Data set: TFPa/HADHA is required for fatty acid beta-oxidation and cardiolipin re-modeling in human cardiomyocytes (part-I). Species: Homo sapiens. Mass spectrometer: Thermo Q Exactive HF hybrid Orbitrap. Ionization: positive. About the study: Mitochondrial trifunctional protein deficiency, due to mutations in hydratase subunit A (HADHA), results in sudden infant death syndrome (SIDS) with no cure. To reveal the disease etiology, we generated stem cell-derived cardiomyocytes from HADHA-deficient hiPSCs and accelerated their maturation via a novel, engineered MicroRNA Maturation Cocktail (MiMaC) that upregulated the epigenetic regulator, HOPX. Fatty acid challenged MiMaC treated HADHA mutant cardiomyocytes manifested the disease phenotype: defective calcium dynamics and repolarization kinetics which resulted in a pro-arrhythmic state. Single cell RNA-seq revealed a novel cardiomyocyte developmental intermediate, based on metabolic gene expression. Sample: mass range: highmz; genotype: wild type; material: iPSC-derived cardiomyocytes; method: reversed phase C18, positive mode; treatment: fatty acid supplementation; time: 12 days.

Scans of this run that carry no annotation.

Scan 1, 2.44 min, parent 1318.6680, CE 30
637.3062;999
581.2425;986
682.3629;872
525.1811;335
304.2056;252
393.0893;207
337.0260;100
659.2822;85
710.6770;84
144.9446;51
341.1710;47
96.0503;45

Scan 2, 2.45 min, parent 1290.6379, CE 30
637.3052;999
581.2429;947
525.1799;404
337.0240;217
393.0866;198
469.1169;117

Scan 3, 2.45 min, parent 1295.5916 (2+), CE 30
659.2875;999

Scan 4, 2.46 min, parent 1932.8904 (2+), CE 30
659.2876;999
660.2910;402

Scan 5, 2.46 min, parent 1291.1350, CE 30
637.3053;999
581.2427;894
525.1802;380
638.3085;255
337.0236;214
393.0861;183
582.2465;181
469.1172;92
526.1835;63

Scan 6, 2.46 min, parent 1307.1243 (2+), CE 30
659.2878;999
660.2914;257
682.3644;133
637.3043;96
581.2458;91
683.3653;50

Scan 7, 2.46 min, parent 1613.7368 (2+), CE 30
659.2880;999
660.2911;224
977.9256;41

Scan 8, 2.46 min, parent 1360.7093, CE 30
88.1122;999
659.2872;128
304.2142;123

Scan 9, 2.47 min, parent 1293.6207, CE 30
659.2875;999
637.3056;607
581.2433;595
638.3098;339
660.2925;280
582.2466;262
525.1804;222
337.0242;169
639.3096;164
583.2468;110
393.0870;108
526.1852;92
640.3130;66
469.1189;65
527.1879;55
147.1170;45
394.0905;42
304.2022;42
584.2531;40

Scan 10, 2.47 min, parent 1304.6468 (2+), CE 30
637.3058;999
581.2432;728
638.3094;280
682.3630;247
525.1810;226
582.2460;178
393.0855;92
337.0233;76
683.3610;66
304.2259;57
659.2846;57

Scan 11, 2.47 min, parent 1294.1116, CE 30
659.2870;999
637.3045;612
581.2437;558
660.2913;536
638.3084;454
582.2473;419
525.1808;225
337.0238;208
583.2459;207
639.3091;187
393.0874;166
526.1815;125
304.1957;93
661.2863;83
527.1851;50
338.0276;46
394.0913;46
469.1133;46
640.3132;41
584.2477;41

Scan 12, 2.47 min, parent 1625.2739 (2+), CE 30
659.2877;999
660.2885;239
682.3572;189
304.1909;185
304.2345;81
713.5354;62
637.2997;56

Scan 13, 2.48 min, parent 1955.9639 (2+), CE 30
682.3653;999
683.3665;469
659.2839;378
581.2436;320
304.2083;309
637.3014;292
660.2925;139
582.2432;103
710.3437;90
2804.6816;85
828.2911;84
626.3222;80
373.1616;73
635.6218;72
76.5249;70
434.8461;67
85.7613;64
186.3781;62

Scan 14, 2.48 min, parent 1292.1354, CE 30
638.3086;999
637.3050;968
581.2431;924
582.2466;774
525.1804;498
526.1848;316
337.0244;246
393.0856;227
639.3143;156
583.2471;119
394.0897;100
469.1187;83
304.2311;67
147.1173;64
470.1216;62
527.1885;57
304.1886;45

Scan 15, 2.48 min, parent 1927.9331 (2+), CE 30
637.3063;999
638.3046;522
304.2174;503
659.2881;458
581.2417;420
710.3397;140
582.2425;136
933.8527;130
403.7408;119
94.3069;114
797.0228;109
1430.5316;106
121.5127;105
510.0396;101
1096.6949;100
241.0321;97
94.2625;94
172.9338;91

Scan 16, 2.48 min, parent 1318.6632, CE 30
682.3634;999
637.3041;984
581.2416;822
525.1816;353
659.2855;170
393.0867;112
304.2281;101
304.1881;80
1114.8318;57
436.8322;55
514.8565;51
776.7401;50
290.7647;49
338.0276;47

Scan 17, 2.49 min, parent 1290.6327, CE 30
637.3053;999
581.2429;700
525.1791;274
337.0244;157
393.0864;125
469.1164;63
304.2237;60

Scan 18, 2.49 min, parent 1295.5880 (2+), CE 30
659.2874;999

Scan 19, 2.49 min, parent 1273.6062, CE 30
581.2440;999
637.3053;787
304.2140;396
525.1780;385
393.0859;344
337.0234;160
710.2280;109
659.2845;100
247.1515;96
581.1528;91
136.9513;81

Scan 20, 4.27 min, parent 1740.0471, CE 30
283.0191;999
882.5200;448
881.5158;428
621.4861;169
622.4872;149
304.2282;84
313.2749;48
284.0247;41

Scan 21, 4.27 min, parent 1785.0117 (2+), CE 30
286.9904;999
904.5014;289
903.4982;286
1785.0138;186
304.2047;94
287.9933;84
305.0008;79

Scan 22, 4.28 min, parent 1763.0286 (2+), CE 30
286.9905;999
903.4977;516
904.4995;488
283.0187;118
304.2119;82
305.0005;63
287.9949;59
881.5081;58
268.9793;50

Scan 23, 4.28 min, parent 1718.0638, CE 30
599.5061;999
600.5060;776
313.2739;638
95.0853;335
304.2263;334
81.0701;155
119.0854;130
314.2742;112
91.0541;94
71.0855;92
710.3724;83
105.0440;82
986.6033;82
622.9417;80
286.9877;79
485.4483;77
179.9796;77

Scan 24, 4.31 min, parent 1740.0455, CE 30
283.0188;999
881.5132;591
882.5094;537
304.2076;422
599.5099;79
272.9277;78
1468.3860;77
622.4898;74
1335.5688;73
265.2234;72
404.3735;68
1128.1174;68
1495.2317;67
527.9852;65
293.7584;62
115.4203;62
97.7559;59

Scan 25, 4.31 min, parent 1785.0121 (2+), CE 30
286.9903;999
903.4902;287
1784.9928;255
904.4943;200
304.2004;196
710.3774;82
304.2368;70
2805.9304;68
1734.2856;57
2457.2371;57
1559.5585;57
2035.6782;54
494.5064;51
261.3268;51
170.1492;49
282.7158;47
229.4720;47
383.1086;44
168.6021;43

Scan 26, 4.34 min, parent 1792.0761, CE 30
283.0191;999
907.5305;599
647.5015;215
304.2176;111
625.5196;89
339.2894;63

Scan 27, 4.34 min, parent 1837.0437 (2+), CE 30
286.9901;999
929.5101;280
930.5067;228
304.1918;61
304.2311;49

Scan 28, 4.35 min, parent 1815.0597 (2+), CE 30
286.9902;999
930.5148;591
929.5148;579
283.0177;90
304.1926;52
304.2304;48

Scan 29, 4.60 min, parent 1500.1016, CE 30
725.5576;999
542.4924;914
666.4849;815
86.0966;274
304.1979;182
146.9821;178
543.4904;66
726.5518;53
304.2320;53
667.4803;49
1301.1511;49
378.0509;44
997.8094;42
550.8809;42
115.6954;42
542.9813;41

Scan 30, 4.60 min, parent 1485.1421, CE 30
184.0735;999
782.5728;111
86.0966;96
703.5771;86
542.4918;42
725.5521;41

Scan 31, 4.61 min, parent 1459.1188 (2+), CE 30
184.0735;999
1459.1206;116
86.0965;81
756.5533;78
703.5755;72
725.5582;50
542.4904;46
666.4833;46

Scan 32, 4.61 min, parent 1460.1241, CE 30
184.0735;999
86.0965;107
185.0771;62
124.9999;54
757.5571;40

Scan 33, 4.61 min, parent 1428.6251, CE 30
725.5572;999
542.4908;890
666.4832;703
86.0965;273
146.9818;221
726.5596;201
543.4943;148
667.4871;125
198.0892;44

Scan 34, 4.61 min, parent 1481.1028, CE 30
725.5573;999
542.4907;936
666.4844;675
778.5359;587
86.0965;417
146.9819;383
595.4717;248
719.4637;179
1481.0835;135
304.2064;109
184.0736;91
573.4891;40

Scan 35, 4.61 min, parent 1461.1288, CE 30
184.0735;999
185.0769;127
86.0965;108
757.5565;52
125.0001;50
1461.1360;44

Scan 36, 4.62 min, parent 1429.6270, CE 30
725.5573;999
726.5603;990
542.4910;952
543.4941;743
666.4834;676
667.4869;565
86.0965;475
146.9818;435
727.5644;122
544.4987;80
668.4893;76
198.0895;74
71.0731;58
502.5009;44

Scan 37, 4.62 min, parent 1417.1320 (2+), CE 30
184.0735;999
86.0965;196
725.5588;177
666.4825;168
542.4922;153
703.5739;90
104.1069;62
198.0892;52
543.4960;51
726.5597;51
304.2199;46
1428.0930;43

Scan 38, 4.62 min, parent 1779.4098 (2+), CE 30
725.5574;999
542.4906;854
666.4833;769
726.5597;390
1429.1290;334
1428.1277;326
543.4942;303
86.0965;277
667.4876;274
146.9816;182
1430.1230;80
198.0892;69
304.2061;50

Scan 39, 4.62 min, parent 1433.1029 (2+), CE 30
184.0735;999
1433.1056;141
86.0965;102
703.5765;96
730.5433;71

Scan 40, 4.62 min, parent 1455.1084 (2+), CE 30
725.5573;999
542.4913;899
666.4832;719
86.0965;384
726.5603;259
146.9819;258
543.4922;184
667.4899;167
778.5247;145
752.5194;119
1428.1058;116
184.0738;112
595.4650;111
72.0810;104
304.1962;98
1481.0892;89
542.5845;46
569.4518;45
304.2357;44
1482.0707;42
198.0900;41

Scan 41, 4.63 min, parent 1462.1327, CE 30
184.0735;999
185.0771;185
86.0965;116
125.0001;60
186.0775;59
1462.1373;54
725.5555;49
304.2210;43
757.5581;42

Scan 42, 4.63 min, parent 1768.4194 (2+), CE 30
184.0734;999
542.4904;184
725.5555;171
666.4833;166
86.0963;157
703.5772;99
1407.1305;79
1406.1447;75
1428.1088;71
726.5571;70
543.4944;70
667.4844;69
1429.1172;57
185.0775;53
124.9999;50
304.2292;50
704.5792;45

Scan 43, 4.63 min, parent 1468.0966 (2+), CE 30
184.0734;999
666.4881;134
725.5549;103
86.0965;102
542.4897;82
704.5760;66
703.5748;65
304.1931;53
726.5568;41

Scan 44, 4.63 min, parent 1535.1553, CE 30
184.0735;999
832.5850;108
86.0966;98
703.5724;57
304.2070;56
124.9999;49

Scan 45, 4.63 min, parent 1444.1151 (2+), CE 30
184.0735;999
741.5331;465
86.0965;224
725.5528;213
666.4822;206
542.4912;179
1444.0964;148
304.2297;112
304.1908;92
726.5598;78
104.1073;74
682.4519;71
712.0234;66
703.5759;50
1428.0839;47
458.5072;46
167.6792;45
198.0893;44
230.1794;41
146.9819;41
405.1191;41

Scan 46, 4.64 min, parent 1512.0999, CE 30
184.0735;999
756.5562;189
304.2081;97
86.0964;77

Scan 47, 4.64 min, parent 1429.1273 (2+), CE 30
542.4908;999
725.5571;979
726.5601;793
666.4835;790
543.4941;654
667.4867;577
86.0965;363
1429.1278;289
146.9818;282
198.0888;71
71.0731;46

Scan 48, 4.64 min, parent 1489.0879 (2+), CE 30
725.5610;999
542.4903;914
666.4833;601
184.0739;438
86.0963;393
304.1960;342
543.4943;326
726.5543;326
667.4862;231
146.9812;134
1489.0721;118
713.5734;101
304.2396;97
104.1072;96
725.7798;80
1156.9229;80
1429.1508;75
1562.0973;75
938.3348;71
95.3406;68
713.4544;68
2578.1079;66

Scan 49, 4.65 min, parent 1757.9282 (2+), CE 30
184.0736;999
1406.1476;116
86.0963;88
703.5734;79
304.2167;65

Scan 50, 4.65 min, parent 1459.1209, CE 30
184.0735;999
86.0965;115
125.0000;63
756.5536;57

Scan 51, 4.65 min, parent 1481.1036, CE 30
542.4907;999
725.5567;933
666.4846;689
778.5344;673
146.9819;469
86.0965;442
595.4731;399
719.4621;172
304.2170;130
1481.0830;116
198.0893;93

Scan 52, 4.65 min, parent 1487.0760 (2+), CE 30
184.0735;999
542.4904;435
666.4841;327
725.5573;313
726.5643;231
667.4850;228
86.0967;225
543.4984;202
304.2193;125
1437.0846;111
146.9822;94
185.0764;93

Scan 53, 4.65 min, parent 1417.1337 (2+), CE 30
184.0735;999
86.0965;190
666.4841;186
725.5547;179
542.4925;168
304.2115;134
104.1072;91
703.5737;75
198.0890;71

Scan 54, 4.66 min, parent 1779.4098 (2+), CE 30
725.5576;999
542.4901;839
666.4850;814
726.5601;403
1429.1216;297
543.4924;285
1428.1265;275
667.4891;266
86.0966;211
146.9823;136
304.2025;112
1430.1145;44

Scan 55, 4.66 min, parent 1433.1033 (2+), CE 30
184.0734;999
1433.1174;171
86.0963;110
304.2073;101
703.5686;84
730.5383;82
104.1063;72

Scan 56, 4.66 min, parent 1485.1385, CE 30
184.0735;999
86.0966;169
304.2179;71
542.4897;67
124.9995;66
782.5659;51
725.5536;48

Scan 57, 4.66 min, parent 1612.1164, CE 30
725.5573;999
542.4905;744
666.4836;737
86.0965;222
146.9819;219
304.1935;161
304.2340;95
712.2455;77
543.4914;74
1070.2324;63
561.9642;61
384.0421;57
375.4536;54
162.2842;54
117.4583;52
77.6401;49

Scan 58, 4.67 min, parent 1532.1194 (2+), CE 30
542.4919;999
725.5591;858
666.4846;809
667.4834;474
543.4933;438
726.5572;413
86.0965;355
304.2233;236
146.9822;164
1635.0956;105
1269.3147;95
1619.4208;93
71.0730;85
738.8259;84
555.9291;84
102.1617;82
406.5129;79
92.6444;73
256.7003;71
623.3937;70
394.2655;70

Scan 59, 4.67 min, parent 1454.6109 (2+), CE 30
725.5568;999
666.4785;938
542.4887;909
184.0733;635
304.1984;500
86.0964;428
146.9818;404
667.4785;188
1070.6560;133
543.4957;128
1074.0417;122
1153.9741;121
590.1365;121
202.4926;114
724.9473;102

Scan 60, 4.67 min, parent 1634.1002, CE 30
725.5562;999
542.4911;927
666.4823;770
726.5594;619
304.2025;567
543.4982;425
86.0966;392
667.4807;274
146.9811;253
710.4309;185
1467.2452;136
1105.8716;132
755.8747;129
75.7207;114

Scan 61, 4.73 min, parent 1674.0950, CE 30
577.5191;999
651.5325;201
652.5381;177
95.0856;129
81.0697;85
83.0855;78
304.1894;64
304.2303;53
97.1010;44

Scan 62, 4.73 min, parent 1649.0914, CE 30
627.5340;999
304.2063;171
95.0854;53
710.3477;47
602.8193;46
1196.7205;45

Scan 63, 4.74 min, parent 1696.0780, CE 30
283.0189;999
859.5319;639
577.5189;148
304.2000;75
95.0855;71
207.9984;44
